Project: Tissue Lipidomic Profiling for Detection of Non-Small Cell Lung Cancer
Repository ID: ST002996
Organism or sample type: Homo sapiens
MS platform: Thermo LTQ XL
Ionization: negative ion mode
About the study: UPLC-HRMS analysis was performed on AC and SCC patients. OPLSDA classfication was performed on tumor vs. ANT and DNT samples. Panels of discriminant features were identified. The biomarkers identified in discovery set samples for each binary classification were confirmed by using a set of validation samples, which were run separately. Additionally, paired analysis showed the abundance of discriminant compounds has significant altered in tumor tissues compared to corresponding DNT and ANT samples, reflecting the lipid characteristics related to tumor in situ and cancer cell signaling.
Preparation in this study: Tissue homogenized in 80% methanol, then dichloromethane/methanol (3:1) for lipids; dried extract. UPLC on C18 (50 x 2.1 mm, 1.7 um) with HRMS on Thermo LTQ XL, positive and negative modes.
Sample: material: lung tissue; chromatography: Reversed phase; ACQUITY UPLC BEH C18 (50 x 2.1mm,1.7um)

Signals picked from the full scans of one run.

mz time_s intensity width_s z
691.5114 356 5.4e4 13 -
753.5090 356 5.0e4 10 -
790.5794 356 4.2e4 8 -
869.5554 357 3.2e5 10 1
594.4936 357 1.7e5 11 -
974.6044 357 1.5e5 9 1
742.5438 357 4.7e4 10 -
203.0454 357 4.7e4 16 -
877.5252 358 8.3e4 16 1
860.6117 358 7.8e4 6 -
820.5728 358 5.9e4 20 -
796.5197 360 2.7e5 17 -
722.5050 360 2.4e5 19 1
736.4928 360 2.4e5 15 1
666.4930 360 1.1e5 12 1
690.5082 360 8.2e4 15 -
145.0858 360 5.3e4 20 -
707.4874 360 5.0e4 15 1
144.0654 361 6.1e4 55 -
348.9575 361 6.1e4 22 -
187.9410 361 4.9e4 10 -
187.0504 361 4.9e4 12 -
928.5930 363 2.4e5 11 1
534.4888 363 1.7e5 11 -
733.5031 363 1.3e5 21 -
195.0304 363 9.6e4 64 -
221.0821 363 6.9e4 72 -
247.0623 363 4.8e4 38 -
619.5060 364 4.0e5 13 1
944.5877 364 2.8e5 11 -
662.4020 364 1.4e5 9 1
112.9808 364 1.2e5 35 -
234.0663 364 1.0e5 11 -
844.5363 364 1.0e5 29 1
946.5997 364 8.3e4 10 -
624.5215 364 6.9e4 7 -
156.0301 364 6.7e4 7 -
760.5580 364 5.9e4 16 -
164.0343 364 5.8e4 31 -
218.0464 364 5.6e4 34 -
158.9774 364 4.4e4 22 -
572.4628 366 3.5e5 8 1
797.5341 366 2.5e5 26 -
903.5808 366 8.6e4 12 -
847.5354 366 7.4e4 13 -
265.1479 366 5.4e4 15 -
313.2387 366 4.7e4 21 -
894.5482 367 3.1e5 18 1
810.5663 367 1.6e5 27 -
816.5292 367 9.9e4 14 1
104.0240 367 9.0e4 147 -
112.9877 367 5.7e4 31 -
535.4924 367 5.4e4 14 -
171.0554 367 5.4e4 19 -
230.0566 367 4.9e4 5 -
152.9770 367 4.8e4 21 -
790.5382 368 4.8e5 12 1
237.0777 368 6.2e4 6 -
125.8988 368 6.0e4 70 -
206.6417 368 5.7e4 7 -
150.0185 368 5.2e4 59 -
240.9264 368 4.8e4 19 -
902.5768 369 1.4e5 18 -
970.6033 369 9.1e4 11 -
236.1050 369 7.6e4 141 -
151.0389 369 5.9e4 20 -
367.2642 369 5.3e4 24 -
317.0502 369 5.2e4 16 -
165.0295 369 5.1e4 5 -
160.9983 369 5.0e4 14 -
734.5069 369 4.8e4 9 -
232.0623 369 4.4e4 21 -
172.0142 369 4.4e4 18 -
659.5142 370 2.5e5 14 1
251.0349 370 1.3e5 27 -
114.9884 370 5.8e4 23 -
426.1257 370 5.4e4 12 -
870.5893 370 5.2e4 8 -
909.5495 371 4.2e5 12 1
716.5231 371 9.9e4 20 -
207.0408 371 5.1e4 8 -
648.9144 371 5.1e4 26 -
190.0249 371 4.6e4 31 -
289.0554 373 1.3e5 33 -
767.5433 373 1.1e5 22 -
117.0193 373 9.6e4 20 -
195.0243 373 7.6e4 20 -
192.0304 373 6.6e4 44 -
198.0776 373 6.0e4 37 -
300.0887 375 6.0e4 7 -
197.0822 375 5.4e4 19 -
210.8834 375 4.7e4 23 -
343.1138 375 4.7e4 32 -
834.5661 376 2.2e5 7 1
159.0552 376 1.1e5 14 -
920.5649 376 7.5e4 16 -
180.0558 376 5.5e4 53 -
200.0822 376 5.4e4 23 -
259.0447 376 5.2e4 24 -
145.0858 376 4.7e4 11 -
124.0390 376 4.6e4 30 -
278.0393 378 9.4e4 37 -
379.0827 378 6.7e4 7 -
297.2434 378 6.4e4 18 -
255.2328 378 4.7e4 9 -
266.0393 379 6.8e4 26 -
271.0740 379 5.6e4 22 -
373.1416 379 4.8e4 9 -
225.0124 380 3.9e5 36 -
273.0605 380 9.3e4 33 -
193.0346 380 5.9e4 14 -
151.0501 380 5.0e4 32 -
234.0415 380 5.0e4 28 -
146.0447 380 4.9e4 26 -
724.9111 380 4.6e4 38 -
908.5675 380 4.5e4 7 -
154.0134 380 4.4e4 10 -
846.5877 381 1.1e5 26 1
292.0551 381 7.2e4 30 -
1144.6787 381 7.2e4 17 -
134.0459 381 7.2e4 28 -
149.0232 381 6.2e4 100 -
308.0402 381 6.1e4 31 -
191.0564 381 5.9e4 25 -
210.0666 381 4.9e4 20 -
176.9612 381 4.8e4 14 -
806.5729 382 1.9e5 15 -
819.5513 382 1.3e5 19 -
984.6406 382 7.0e4 21 -
115.0023 382 6.3e4 46 -
230.0467 382 5.0e4 14 -
348.9575 382 5.0e4 9 -
200.8925 382 4.9e4 10 -
158.0542 382 4.5e4 11 -
878.5923 384 3.8e5 18 1
792.5302 384 2.1e5 15 1
117.0194 384 1.4e5 17 -
180.0300 384 5.5e4 40 -
222.0778 384 5.3e4 72 -
237.0776 384 4.9e4 19 -
369.1210 384 4.3e4 24 -
742.5399 385 3.2e5 14 1
239.0281 385 2.8e5 36 -
759.5191 385 9.8e4 17 -
200.6418 385 8.7e4 15 -
236.0285 385 7.2e4 33 -
205.0348 385 4.3e4 6 -
870.5480 386 4.6e5 18 1
131.0352 386 2.7e5 40 -
708.4979 386 1.3e5 13 1
802.6256 386 9.5e4 12 -
208.0257 386 6.8e4 116 -
262.0734 386 5.7e4 27 -
117.0274 386 5.7e4 51 -
118.9912 386 5.5e4 75 -
180.0557 386 5.3e4 23 -
250.0444 386 5.3e4 12 -
132.0289 386 5.1e4 23 -
112.0026 386 5.1e4 16 -
234.0780 386 4.9e4 37 -
812.5511 387 3.4e5 11 1
809.5181 387 2.0e5 26 -
624.4824 387 1.4e5 13 1
674.4981 387 1.1e5 16 -
764.5521 387 9.5e4 5 -
213.0773 387 6.7e4 33 -
606.5111 387 6.3e4 16 -
200.0568 387 5.5e4 19 -
696.4984 387 5.2e4 13 -
151.0389 387 4.9e4 25 -
637.4857 387 4.8e4 8 -
206.0713 387 4.6e4 27 -
556.4948 389 1.1e5 11 1
794.5313 389 9.3e4 16 -
208.0509 389 4.5e4 29 -
303.2329 389 4.3e4 11 -
821.5324 390 2.5e5 15 1
113.9875 390 2.4e5 48 -
896.5635 390 1.4e5 17 1
768.5551 390 1.0e5 25 1
275.0399 390 9.8e4 33 -
818.5447 390 6.6e4 26 -
411.3846 390 6.2e4 15 -
207.0407 390 5.6e4 16 -
920.5889 392 3.2e5 9 1
688.4927 392 1.9e5 23 1
845.5665 392 7.5e4 7 -
129.0445 392 4.8e4 11 -
200.0821 392 4.4e4 9 -
1080.6255 394 6.6e4 9 -
255.2328 394 5.5e4 22 -
131.0701 394 4.7e4 47 -
163.0251 395 2.8e5 95 -
734.4992 395 2.0e5 14 1
946.6035 395 1.0e5 18 1
171.0554 395 6.1e4 15 -
202.0250 395 5.2e4 26 -
689.5589 396 1.0e5 10 1
761.5530 396 7.1e4 16 -
906.5732 396 6.9e4 10 -
